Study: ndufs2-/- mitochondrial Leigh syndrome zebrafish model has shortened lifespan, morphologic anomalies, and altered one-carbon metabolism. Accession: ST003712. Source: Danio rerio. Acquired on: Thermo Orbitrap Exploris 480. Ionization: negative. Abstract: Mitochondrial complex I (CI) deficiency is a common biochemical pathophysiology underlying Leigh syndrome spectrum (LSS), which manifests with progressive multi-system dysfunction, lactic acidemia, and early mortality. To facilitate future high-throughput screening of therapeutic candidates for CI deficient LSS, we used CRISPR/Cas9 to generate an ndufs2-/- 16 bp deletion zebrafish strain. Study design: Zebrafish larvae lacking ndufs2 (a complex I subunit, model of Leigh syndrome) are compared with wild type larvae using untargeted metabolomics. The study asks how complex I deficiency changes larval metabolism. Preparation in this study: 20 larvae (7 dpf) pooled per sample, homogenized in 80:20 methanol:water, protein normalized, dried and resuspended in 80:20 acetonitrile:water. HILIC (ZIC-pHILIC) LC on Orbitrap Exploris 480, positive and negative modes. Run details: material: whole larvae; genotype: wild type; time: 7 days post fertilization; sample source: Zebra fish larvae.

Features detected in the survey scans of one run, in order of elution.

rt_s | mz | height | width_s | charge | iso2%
375 | 152.003 | 2.0e6 | 6 | - | -
375 | 281.051 | 5.4e5 | 9 | - | -
375 | 347.073 | 5.1e5 | 7 | - | -
375 | 149.995 | 1.3e5 | 13 | - | -
376 | 388.100 | 7.4e5 | 16 | - | -
376 | 204.088 | 5.6e5 | 14 | - | -
376 | 471.729 | 5.2e5 | 16 | - | -
376 | 433.160 | 4.9e5 | 10 | 1 | -
376 | 254.032 | 4.4e5 | 9 | - | -
376 | 300.058 | 3.1e5 | 7 | - | -
376 | 257.240 | 2.5e5 | 97 | - | -
376 | 360.079 | 1.6e5 | 11 | - | -
376 | 218.007 | 1.4e5 | 49 | - | -
377 | 119.035 | 2.1e6 | 6 | 1 | -
377 | 194.069 | 1.4e6 | 13 | - | -
377 | 218.055 | 7.0e5 | 30 | - | -
377 | 203.023 | 6.6e5 | 46 | - | -
377 | 238.095 | 5.9e5 | 13 | - | -
377 | 455.142 | 4.0e5 | 7 | - | -
377 | 437.105 | 1.7e5 | 7 | - | -
377 | 475.073 | 1.4e5 | 9 | - | -
379 | 128.036 | 1.9e6 | 85 | - | -
379 | 475.144 | 4.9e5 | 14 | - | -
379 | 453.091 | 3.5e5 | 23 | - | -
379 | 395.156 | 2.9e5 | 7 | - | -
379 | 146.083 | 2.5e5 | 10 | - | -
379 | 417.140 | 1.8e5 | 14 | - | -
379 | 420.088 | 1.4e5 | 7 | - | -
379 | 513.113 | 1.4e5 | 21 | - | -
379 | 156.067 | 1.3e5 | 29 | - | -
379 | 367.359 | 1.3e5 | 13 | - | -
379 | 233.155 | 1.2e5 | 13 | - | -
379 | 642.094 | 1.2e5 | 16 | - | -
380 | 278.064 | 7.1e5 | 19 | 1 | -
380 | 295.999 | 6.4e5 | 13 | - | -
380 | 151.007 | 2.5e5 | 7 | - | -
380 | 185.011 | 2.0e5 | 49 | - | -
380 | 241.181 | 1.7e5 | 159 | - | -
380 | 176.058 | 1.6e5 | 13 | - | -
380 | 897.438 | 1.4e5 | 13 | - | -
